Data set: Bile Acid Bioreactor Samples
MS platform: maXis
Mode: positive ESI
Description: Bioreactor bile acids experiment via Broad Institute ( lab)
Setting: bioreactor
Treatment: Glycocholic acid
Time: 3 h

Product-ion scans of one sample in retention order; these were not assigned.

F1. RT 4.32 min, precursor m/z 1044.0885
[926.5165, 49]
[829.4116, 49]
[828.4289, 99]
[827.4318, 382]
[486.2702, 52]
[373.1741, 215]
[360.1903, 49]
[356.1477, 50]
[246.1144, 80]
[245.1140, 999]

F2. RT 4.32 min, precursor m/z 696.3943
[584.3273, 124]
[583.3254, 359]
[486.2646, 79]
[373.1681, 80]
[342.1798, 80]
[246.1152, 113]
[245.1126, 999]
[228.1339, 189]
[200.1399, 339]
[120.0771, 67]

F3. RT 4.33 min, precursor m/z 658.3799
[650.3926, 111]
[584.3250, 147]
[583.3225, 150]
[455.2629, 69]
[342.1820, 137]
[326.2072, 82]
[246.1202, 130]
[245.1115, 999]
[229.1608, 152]
[197.1284, 96]

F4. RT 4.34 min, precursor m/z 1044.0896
[927.4996, 37]
[926.5051, 52]
[829.4324, 60]
[828.4420, 117]
[827.4349, 250]
[583.3286, 77]
[486.2573, 39]
[373.1707, 135]
[246.1156, 207]
[245.1126, 999]

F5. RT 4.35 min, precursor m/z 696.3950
[620.3392, 48]
[584.3323, 100]
[583.3231, 336]
[472.3002, 63]
[455.2669, 131]
[342.1837, 112]
[246.1178, 150]
[245.1136, 999]
[228.1359, 172]
[200.1404, 427]

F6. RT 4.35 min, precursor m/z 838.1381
[827.4114, 60]
[654.3781, 54]
[653.3618, 168]
[584.3371, 58]
[583.3246, 146]
[453.2452, 113]
[356.1466, 60]
[344.1778, 54]
[246.1152, 175]
[245.1108, 999]

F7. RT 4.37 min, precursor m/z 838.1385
[828.4349, 46]
[827.4410, 56]
[654.3630, 58]
[653.3571, 203]
[584.3277, 62]
[583.3246, 188]
[455.2623, 58]
[453.2479, 61]
[246.1163, 154]
[245.1131, 999]

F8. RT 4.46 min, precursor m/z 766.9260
[608.3525, 298]
[607.3432, 735]
[584.3260, 256]
[583.3278, 339]
[509.2789, 354]
[508.2758, 985]
[409.2095, 432]
[345.1818, 259]
[344.1814, 999]
[227.1042, 196]

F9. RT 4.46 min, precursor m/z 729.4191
[583.3237, 341]
[455.2664, 154]
[345.1804, 182]
[344.1819, 999]
[342.1805, 156]
[245.1165, 151]
[228.1336, 358]
[227.0998, 288]
[200.1389, 617]
[118.0884, 156]

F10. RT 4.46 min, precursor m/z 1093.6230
[1026.5377, 88]
[1025.5695, 64]
[927.5153, 337]
[926.4951, 462]
[585.3239, 82]
[583.3228, 66]
[472.2354, 66]
[345.1861, 156]
[344.1807, 999]
[159.0694, 53]

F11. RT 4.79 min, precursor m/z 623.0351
[623.0311, 999]
[558.0164, 245]
[541.0108, 77]
[540.0066, 725]
[477.9890, 287]
[475.9933, 111]
[455.9864, 136]
[415.9708, 80]
[413.9776, 76]
[393.9706, 118]

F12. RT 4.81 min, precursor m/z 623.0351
[623.0319, 968]
[558.0184, 240]
[541.0102, 115]
[540.0058, 999]
[477.9901, 351]
[475.9951, 151]
[455.9884, 184]
[415.9709, 123]
[413.9781, 136]
[393.9709, 159]

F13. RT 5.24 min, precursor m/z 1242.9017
[839.5730, 196]
[835.6148, 202]
[834.6102, 376]
[819.5898, 135]
[818.5883, 382]
[817.5830, 869]
[431.2784, 99]
[427.3252, 267]
[426.3209, 999]
[373.2752, 146]

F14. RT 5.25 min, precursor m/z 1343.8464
[842.5695, 31]
[841.5726, 121]
[840.5721, 516]
[840.4863, 22]
[839.5640, 999]
[431.2811, 100]

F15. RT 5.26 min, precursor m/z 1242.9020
[839.5620, 210]
[835.6241, 147]
[834.6019, 324]
[819.5997, 149]
[818.5828, 418]
[817.5783, 807]
[431.2776, 176]
[427.3249, 464]
[426.3193, 999]
[373.2722, 134]

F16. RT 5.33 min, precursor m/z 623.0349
[623.0314, 999]
[558.0168, 303]
[541.0089, 140]
[540.0060, 936]
[477.9897, 384]
[475.9938, 202]
[455.9864, 183]
[415.9731, 131]
[413.9780, 118]
[393.9688, 192]

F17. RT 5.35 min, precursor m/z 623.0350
[623.0311, 906]
[558.0178, 281]
[541.0099, 124]
[540.0056, 999]
[477.9880, 399]
[475.9926, 126]
[455.9886, 180]
[415.9698, 108]
[393.9716, 186]
[331.9530, 95]

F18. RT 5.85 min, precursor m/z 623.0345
[623.0342, 999]
[558.0161, 296]
[541.0070, 106]
[540.0056, 930]
[477.9899, 312]
[475.9924, 152]
[455.9868, 198]
[415.9725, 152]
[413.9748, 138]
[393.9712, 163]

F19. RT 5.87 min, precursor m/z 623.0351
[623.0334, 999]
[558.0153, 353]
[541.0100, 130]
[540.0067, 959]
[477.9904, 403]
[475.9930, 230]
[455.9861, 184]
[415.9716, 140]
[393.9706, 223]
[331.9565, 105]

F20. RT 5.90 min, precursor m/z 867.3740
[785.9730, 25]
[455.1704, 101]
[454.1678, 286]
[453.1673, 999]
[437.1992, 22]

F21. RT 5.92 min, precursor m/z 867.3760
[718.9331, 26]
[554.0681, 30]
[455.1664, 108]
[454.1697, 320]
[453.1665, 999]
[438.1952, 27]
[244.9498, 24]

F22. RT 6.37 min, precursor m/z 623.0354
[623.0320, 999]
[558.0159, 333]
[541.0071, 162]
[540.0063, 864]
[477.9878, 398]
[475.9946, 224]
[455.9832, 181]
[413.9787, 135]
[393.9692, 217]
[331.9548, 137]

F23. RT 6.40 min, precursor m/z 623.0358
[623.0323, 967]
[558.0181, 317]
[541.0072, 127]
[540.0056, 999]
[477.9888, 438]
[475.9943, 213]
[455.9898, 172]
[415.9718, 162]
[393.9709, 245]
[351.9584, 119]

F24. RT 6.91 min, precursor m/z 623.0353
[623.0319, 894]
[558.0161, 259]
[540.0060, 999]
[477.9886, 414]
[475.9927, 253]
[455.9881, 192]
[415.9733, 126]
[413.9762, 145]
[393.9727, 238]
[331.9537, 126]

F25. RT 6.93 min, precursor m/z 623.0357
[623.0306, 999]
[558.0179, 285]
[540.0054, 890]
[477.9884, 403]
[475.9920, 202]
[455.9891, 183]
[415.9716, 143]
[413.9763, 131]
[393.9713, 230]
[331.9548, 103]

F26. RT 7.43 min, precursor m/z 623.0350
[623.0325, 999]
[558.0176, 289]
[540.0070, 892]
[477.9885, 419]
[475.9932, 235]
[455.9881, 182]
[415.9689, 137]
[413.9781, 151]
[393.9699, 244]
[331.9517, 103]

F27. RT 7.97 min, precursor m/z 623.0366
[623.0333, 976]
[558.0146, 313]
[540.0058, 999]
[477.9908, 445]
[475.9929, 206]
[455.9863, 176]
[415.9701, 170]
[413.9765, 124]
[393.9706, 211]
[331.9512, 126]

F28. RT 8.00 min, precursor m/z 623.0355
[623.0319, 999]
[558.0176, 254]
[541.0111, 142]
[540.0053, 826]
[477.9880, 373]
[475.9928, 209]
[455.9846, 136]
[415.9726, 125]
[393.9726, 167]
[331.9494, 99]

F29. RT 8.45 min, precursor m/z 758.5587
[430.7147, 43]
[294.9472, 43]
[289.9451, 48]
[284.2672, 260]
[283.2592, 999]
[179.1154, 40]
[142.9990, 54]
[133.0889, 140]
[89.0610, 75]

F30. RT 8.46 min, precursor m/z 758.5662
[589.9932, 27]
[285.2693, 73]
[284.2645, 195]
[283.2649, 999]
[221.1425, 55]
[208.9582, 26]
[177.1136, 93]
[175.0310, 26]
[140.0621, 32]
[133.0865, 78]

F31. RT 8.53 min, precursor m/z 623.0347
[623.0330, 999]
[558.0146, 190]
[541.0015, 59]
[540.0072, 758]
[477.9883, 287]
[475.9969, 164]
[455.9853, 94]
[415.9737, 112]
[413.9739, 89]
[393.9709, 168]

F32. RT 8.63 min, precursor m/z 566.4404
[310.3057, 70]
[299.3043, 168]
[285.2760, 52]
[284.2653, 210]
[283.2633, 999]
[281.3033, 103]
[226.9582, 49]
[110.0985, 65]

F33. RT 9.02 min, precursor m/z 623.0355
[623.0298, 913]
[558.0155, 308]
[541.0082, 97]
[540.0049, 999]
[477.9878, 412]
[475.9920, 153]
[455.9889, 224]
[415.9696, 124]
[413.9775, 133]
[393.9693, 160]

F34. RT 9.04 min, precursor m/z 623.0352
[623.0317, 622]
[558.0164, 285]
[541.0077, 104]
[540.0056, 999]
[477.9890, 397]
[475.9924, 211]
[455.9877, 162]
[415.9750, 114]
[413.9756, 170]
[393.9706, 196]

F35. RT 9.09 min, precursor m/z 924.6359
[924.6303, 999]
[922.0224, 130]
[921.9611, 67]
[322.0705, 52]
[313.8938, 54]
[303.2342, 51]

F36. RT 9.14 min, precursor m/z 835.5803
[835.5829, 999]
[446.7281, 54]
[140.0665, 58]

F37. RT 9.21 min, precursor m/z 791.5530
[791.5489, 999]
[311.2897, 9]

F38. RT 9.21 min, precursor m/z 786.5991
[769.5768, 73]
[633.5629, 45]
[556.9769, 57]
[504.6662, 54]
[383.1632, 49]
[312.2977, 208]
[311.2961, 999]
[282.8182, 57]
[184.0746, 46]
[177.1124, 161]

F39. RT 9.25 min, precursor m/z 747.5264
[747.5220, 999]
[311.2932, 8]

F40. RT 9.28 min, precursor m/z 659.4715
[659.4619, 999]
[420.7190, 77]
[313.3033, 63]
[294.1503, 51]
[286.8445, 66]
[190.0829, 68]

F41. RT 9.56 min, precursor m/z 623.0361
[623.0323, 763]
[558.0169, 314]
[540.0067, 999]
[477.9898, 399]
[475.9965, 280]
[455.9843, 174]
[415.9725, 142]
[413.9788, 199]
[393.9724, 178]
[331.9557, 125]

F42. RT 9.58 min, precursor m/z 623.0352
[623.0313, 870]
[558.0173, 345]
[541.0122, 118]
[540.0060, 999]
[477.9897, 393]
[475.9955, 191]
[455.9883, 149]
[415.9726, 152]
[413.9777, 155]
[393.9700, 172]

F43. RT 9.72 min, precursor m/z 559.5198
[559.5221, 999]
[557.4388, 107]
[479.9341, 47]
[394.3281, 52]
[231.0616, 46]
[176.0726, 47]
[172.0730, 52]

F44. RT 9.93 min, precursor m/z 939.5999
[939.5942, 999]
[937.1968, 36]
[582.2387, 42]
[472.2328, 34]

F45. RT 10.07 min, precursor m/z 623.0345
[623.0311, 999]
[558.0157, 295]
[541.0082, 101]
[540.0057, 868]
[477.9900, 386]
[475.9951, 178]
[455.9868, 198]
[415.9724, 133]
[413.9766, 140]
[393.9704, 160]

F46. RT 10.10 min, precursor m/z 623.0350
[623.0311, 950]
[558.0155, 316]
[541.0114, 127]
[540.0065, 999]
[477.9896, 335]
[475.9935, 186]
[455.9868, 168]
[415.9712, 144]
[413.9762, 150]
[393.9714, 200]

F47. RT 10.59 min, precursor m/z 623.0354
[623.0319, 981]
[558.0142, 314]
[541.0080, 112]
[540.0071, 999]
[477.9908, 403]
[475.9936, 206]
[455.9880, 186]
[415.9724, 133]
[413.9754, 114]
[393.9705, 205]

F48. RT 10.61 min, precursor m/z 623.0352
[623.0315, 999]
[558.0163, 301]
[541.0096, 121]
[540.0068, 993]
[477.9887, 398]
[475.9932, 231]
[455.9890, 213]
[415.9749, 147]
[393.9705, 190]
[351.9608, 102]

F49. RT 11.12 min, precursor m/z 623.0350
[623.0325, 999]
[558.0145, 316]
[541.0059, 133]
[540.0067, 870]
[477.9894, 385]
[475.9901, 201]
[455.9844, 233]
[415.9725, 134]
[413.9751, 140]
[393.9718, 219]

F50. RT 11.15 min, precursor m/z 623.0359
[623.0323, 999]
[558.0168, 278]
[541.0057, 101]
[540.0062, 932]
[477.9888, 319]
[475.9928, 176]
[455.9875, 184]
[415.9731, 132]
[413.9754, 100]
[393.9695, 205]

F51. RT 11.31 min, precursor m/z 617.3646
[615.5781, 241]
[353.1260, 100]
[351.1181, 131]
[338.1142, 93]
[337.1367, 86]
[336.1235, 303]
[291.1329, 110]
[220.1783, 125]
[219.1746, 999]
[138.1373, 82]

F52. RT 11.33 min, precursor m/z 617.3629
[615.5760, 391]
[567.8783, 86]
[540.0046, 229]
[355.1245, 100]
[354.1310, 83]
[351.1293, 270]
[338.1224, 215]
[336.1232, 416]
[220.1787, 288]
[219.1760, 999]

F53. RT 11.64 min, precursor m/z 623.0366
[623.0342, 999]
[558.0136, 233]
[541.0079, 228]
[540.0068, 982]
[477.9909, 392]
[475.9938, 185]
[455.9898, 166]
[415.9675, 142]
[393.9662, 215]
[352.9407, 124]

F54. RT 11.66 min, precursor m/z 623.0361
[623.0309, 999]
[560.0081, 171]
[540.0095, 864]
[477.9939, 167]
[455.9886, 114]
[415.9840, 115]
[393.9705, 152]
[331.9496, 185]
[312.0108, 111]
[290.9323, 110]

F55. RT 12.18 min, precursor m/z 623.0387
[623.0317, 999]
[558.0137, 233]
[540.0021, 656]
[477.9892, 533]
[475.9942, 212]
[353.9471, 166]
[353.1181, 153]
[296.9293, 158]
[109.0268, 158]

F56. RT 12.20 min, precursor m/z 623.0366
[623.0277, 999]
[540.0015, 398]
[477.9842, 635]
[458.9765, 237]
[393.9794, 218]
[353.9462, 218]
[291.9336, 245]
[226.9463, 222]
[145.0248, 218]

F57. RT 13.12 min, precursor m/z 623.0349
[623.0286, 999]
[558.0108, 368]
[540.0063, 847]
[477.9963, 548]
[475.9941, 235]
[415.9706, 171]
[413.9763, 176]
[226.9554, 411]
[216.9231, 255]
[158.9650, 196]

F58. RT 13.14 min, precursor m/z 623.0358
[623.0317, 999]
[558.0132, 386]
[541.0037, 204]
[540.0049, 878]
[477.9938, 519]
[475.9975, 286]
[455.9899, 290]
[415.9701, 301]
[413.9745, 237]
[393.9684, 190]

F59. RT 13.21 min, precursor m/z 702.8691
[430.9119, 45]
[362.9289, 134]
[294.9380, 45]
[226.9515, 999]
[158.9650, 238]

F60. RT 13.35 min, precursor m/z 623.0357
[623.0322, 779]
[558.0184, 213]
[541.0122, 125]
[540.0057, 999]
[477.9888, 301]
[475.9919, 178]
[455.9850, 193]
[413.9771, 115]
[393.9658, 192]
[331.9532, 108]

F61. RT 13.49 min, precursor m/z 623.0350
[623.0318, 996]
[558.0164, 308]
[541.0096, 125]
[540.0061, 999]
[477.9876, 397]
[475.9943, 224]
[455.9864, 205]
[415.9710, 134]
[413.9774, 133]
[393.9720, 200]

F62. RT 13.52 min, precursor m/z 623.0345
[623.0323, 999]
[558.0154, 286]
[541.0118, 137]
[540.0057, 930]
[477.9901, 347]
[475.9941, 165]
[455.9871, 159]
[415.9732, 126]
[413.9770, 134]
[393.9714, 206]

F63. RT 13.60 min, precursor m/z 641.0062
[622.0303, 719]
[602.0139, 999]
[579.1929, 559]
[566.9777, 559]
[349.8683, 413]
[266.9109, 380]
[232.9413, 473]
[220.9988, 546]

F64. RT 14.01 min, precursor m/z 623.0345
[623.0352, 999]
[558.0191, 327]
[541.0109, 116]
[540.0088, 941]
[477.9911, 350]
[475.9977, 205]
[455.9897, 158]
[415.9751, 146]
[413.9790, 141]
[393.9714, 179]
